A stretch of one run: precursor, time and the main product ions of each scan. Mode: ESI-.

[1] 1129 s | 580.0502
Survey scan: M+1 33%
367.0356 105
487.0991 6
491.0478 15
511.0478 7
540.0377 10
559.0366 15
560.0431 18
564.0425 6
580.0501 999

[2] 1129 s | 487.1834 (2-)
50.7678 55
51.5286 64
58.7544 61
60.5926 78
73.0398 601
119.7938 70
198.6470 80
219.0582 282
235.0988 75
259.1069 999
487.1819 532

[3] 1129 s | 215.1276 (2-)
122.8934 53
125.8724 999
126.8806 61
157.8625 300
166.9922 46
170.8707 38
182.8590 157
194.9869 66
215.1290 44
219.2874 40

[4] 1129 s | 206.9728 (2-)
75.0022 58
118.9922 463
125.8724 149
127.8695 244
157.8621 35
159.8596 66
162.8386 89
162.9824 999
163.8466 101
164.8950 67
174.8605 63
206.9716 226

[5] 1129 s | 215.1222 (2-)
122.8932 44
125.8724 999
126.8800 79
157.8625 287
166.9923 47
170.8705 55
182.8599 139
194.9877 69
219.0516 65

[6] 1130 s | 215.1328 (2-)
125.8725 999
126.8802 76
157.8626 347
166.9918 53
170.8708 41
182.8598 180
194.9880 96
215.1294 41
217.5564 106

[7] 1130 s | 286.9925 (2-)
50.7529 18
54.0296 18
60.9505 37
82.9813 19
90.8503 20
158.1351 19
170.9868 21
213.3924 20
215.9476 21
216.9874 19
218.9877 20
226.9930 31
236.9953 56
247.0011 20
266.9853 124
286.9930 999
301.7155 23
305.0042 30

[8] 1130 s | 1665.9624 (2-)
181.3457 295
218.6202 423
218.6457 999
245.9163 252
276.2530 243
481.4913 233
534.1128 302
750.0560 292
1253.6444 297
1403.0046 386
1569.2054 289

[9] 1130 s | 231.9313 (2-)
60.5919 97
60.5950 79
61.9878 71
64.8530 77
84.9378 214
92.5318 69
99.9249 999
100.9330 404
113.9403 110
115.3272 81
115.9199 673
116.9276 564
126.9136 70
127.8694 786
128.8772 98
128.9277 106
129.9358 301
132.4361 68
137.8973 82
142.9441 401
143.9516 412
144.9227 249
147.9464 152
157.9299 85
159.8598 238
175.9416 979
181.8977 384
185.9501 195
186.8736 130
186.9343 492
187.9418 673
204.8844 227
218.9630 279

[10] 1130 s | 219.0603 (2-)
60.5923 221
61.9873 460
129.8665 973
142.8979 292
159.8936 241
160.8416 753
161.8567 227
170.9871 316
174.9902 819
175.0371 262
178.9932 209
184.8765 303
198.9823 384
198.9992 331
201.8350 999
201.8791 401
202.8870 476

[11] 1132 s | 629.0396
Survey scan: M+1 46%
60.9453 21
126.8310 9
217.0661 9
301.7054 30
347.0124 10
370.6628 11
416.0323 12
461.0024 11
481.0058 11
521.0242 11
578.0438 10
609.0349 18
629.0395 999

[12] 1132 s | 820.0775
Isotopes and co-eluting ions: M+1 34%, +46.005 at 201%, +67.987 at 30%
82.8721 100
148.1725 99
219.0622 425
301.7052 92
701.7121 111
820.0790 999

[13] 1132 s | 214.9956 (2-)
78.9176 42
125.8725 999
126.8802 69
153.1270 31
157.8624 301
159.0426 53
166.9924 49
170.8703 50
182.8590 204
186.8976 37
194.9875 96
195.0058 33
214.9935 176
219.0798 72

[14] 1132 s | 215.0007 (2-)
60.9425 46
122.8932 52
125.8725 999
126.8799 59
157.8626 317
159.0426 31
166.9918 80
170.8711 30
182.8598 206
186.8979 31
194.9871 111
195.0052 31

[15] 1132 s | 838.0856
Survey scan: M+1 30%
60.9403 520
367.7957 224
438.5249 229
702.3735 327
838.0893 999

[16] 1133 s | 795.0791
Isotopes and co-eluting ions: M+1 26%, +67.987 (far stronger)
213.0140 157
217.8620 104
219.0674 444
250.9020 98
386.4454 102
795.0824 999

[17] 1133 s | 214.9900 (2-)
61.9873 30
78.9180 33
122.8941 39
125.8724 999
126.8806 59
128.9953 34
157.8626 275
159.0430 36
166.9928 75
170.8698 32
182.8598 256
194.9874 115
218.0744 137

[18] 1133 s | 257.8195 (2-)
219.8455 476
221.8425 999

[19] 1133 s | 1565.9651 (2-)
117.0841 126
145.4871 127
176.3506 146
216.9756 999
274.5789 129

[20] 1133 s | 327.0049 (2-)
51.5650 13
60.6763 24
84.4512 13
88.5668 16
122.7144 13
164.2964 13
169.1307 14
196.1983 17
216.9603 106
278.0269 13
286.9915 68
307.0002 258
327.0054 999

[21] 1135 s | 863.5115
213.0144 555
218.9376 999
229.1039 298
305.8143 201
320.9075 270
559.9275 248

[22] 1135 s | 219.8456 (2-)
129.8667 18
159.8936 9
160.8417 22
166.8659 6
184.8762 11
201.8348 27
201.8814 10
202.8867 16
219.8455 999

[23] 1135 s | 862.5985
60.9419 999
60.9449 576
165.1119 543
401.2142 524
646.6739 500
682.7843 549
701.7849 629
701.9012 654
853.1918 572

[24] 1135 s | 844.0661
60.9416 498
60.9447 836
61.9871 506
89.9053 426
701.8403 999

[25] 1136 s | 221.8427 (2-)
60.7633 6
145.8987 6
162.8389 34
176.8366 8
177.0341 6
184.8767 5
202.8866 8
203.8318 17
203.8757 5
204.8839 12
215.8952 31
221.8425 999

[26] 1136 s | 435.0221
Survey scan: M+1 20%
152.9949 15
174.9557 7
218.9487 15
218.9750 9
306.9992 6
327.0063 26
347.0129 23
367.0164 6
374.9880 6
395.0128 7
415.0197 28
435.0232 999

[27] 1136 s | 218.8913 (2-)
60.9434 423
61.8099 140
61.9871 396
80.9154 156
81.3287 125
128.8698 219
129.8666 554
142.8973 175
160.8414 316
166.8667 208
170.9867 250
172.8828 252
174.9894 999
175.0372 367
178.9919 192
184.8766 307
186.8887 153
190.9931 212
198.9815 391
199.0005 268
201.8346 616
202.8869 310

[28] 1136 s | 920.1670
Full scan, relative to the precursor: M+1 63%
213.9216 485
370.8729 586
533.7140 522
694.4021 475
702.0048 794
920.1662 999

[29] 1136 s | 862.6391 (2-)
60.9381 834
60.9412 967
101.9503 522
175.6491 524
213.0149 952
213.1331 547
284.9871 542
326.8399 547
701.7716 999
750.5289 597

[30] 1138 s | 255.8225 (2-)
219.8455 999

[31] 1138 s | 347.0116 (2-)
50.5391 18
60.4835 24
60.5914 19
170.0271 19
218.9809 83
259.0182 26
286.9922 31
289.0416 19
307.0009 85
327.0060 243
347.0120 999

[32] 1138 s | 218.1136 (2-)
60.8762 35
127.8695 999
128.8772 65
159.8597 300
174.9893 39
181.8977 72
215.1902 57
215.2167 112

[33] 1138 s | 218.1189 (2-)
127.8695 999
128.8775 75
159.8595 296
174.9894 34
181.8976 84

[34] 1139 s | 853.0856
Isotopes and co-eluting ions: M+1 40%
60.9428 230
213.0152 169
457.1331 84
637.9511 80
853.0939 999

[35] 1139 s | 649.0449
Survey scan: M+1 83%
52.9369 9
60.9433 32
82.8663 10
213.0152 41
327.0049 11
347.0131 17
367.0177 19
387.0246 19
435.0228 198
521.0228 15
580.0527 26
582.7144 11
629.0398 31
649.0463 999

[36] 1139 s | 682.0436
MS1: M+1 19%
60.9400 76
60.9432 51
143.0112 206
213.0140 351
229.0072 43
239.0107 38
308.0964 33
312.7414 31
453.0336 999
650.0505 102
682.0416 474

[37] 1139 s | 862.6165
60.9391 999
60.9427 856
213.0140 583
380.0570 598
427.2499 558
457.0069 628
634.8967 562
702.3963 702
773.5623 529
776.0889 620

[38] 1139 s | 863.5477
60.9393 999
165.9042 374
213.0142 522
249.0973 428
307.3473 375
702.4990 928

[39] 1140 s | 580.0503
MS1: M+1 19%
112.0749 6
218.9691 26
254.2868 6
367.0353 95
491.0446 14
559.0364 18
560.0439 20
580.0502 999

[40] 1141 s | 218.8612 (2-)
58.3562 149
60.5897 286
61.9872 366
80.9159 190
127.8697 297
128.8701 222
129.8662 431
132.9899 278
135.0235 171
142.8975 234
157.8843 183
158.8926 246
160.8418 539
166.8662 158
170.9872 314
172.8837 289
174.9902 999
175.0366 328
178.9919 240
184.8769 428
186.8882 258
198.9813 449
199.0006 411
201.8343 730
201.8798 145
202.8862 231

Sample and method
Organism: Danio rerio
MS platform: Thermo Q Exactive HF-X Orbitrap
Material: muscle
Method: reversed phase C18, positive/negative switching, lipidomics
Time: 4 weeks
Genotype: wild type
This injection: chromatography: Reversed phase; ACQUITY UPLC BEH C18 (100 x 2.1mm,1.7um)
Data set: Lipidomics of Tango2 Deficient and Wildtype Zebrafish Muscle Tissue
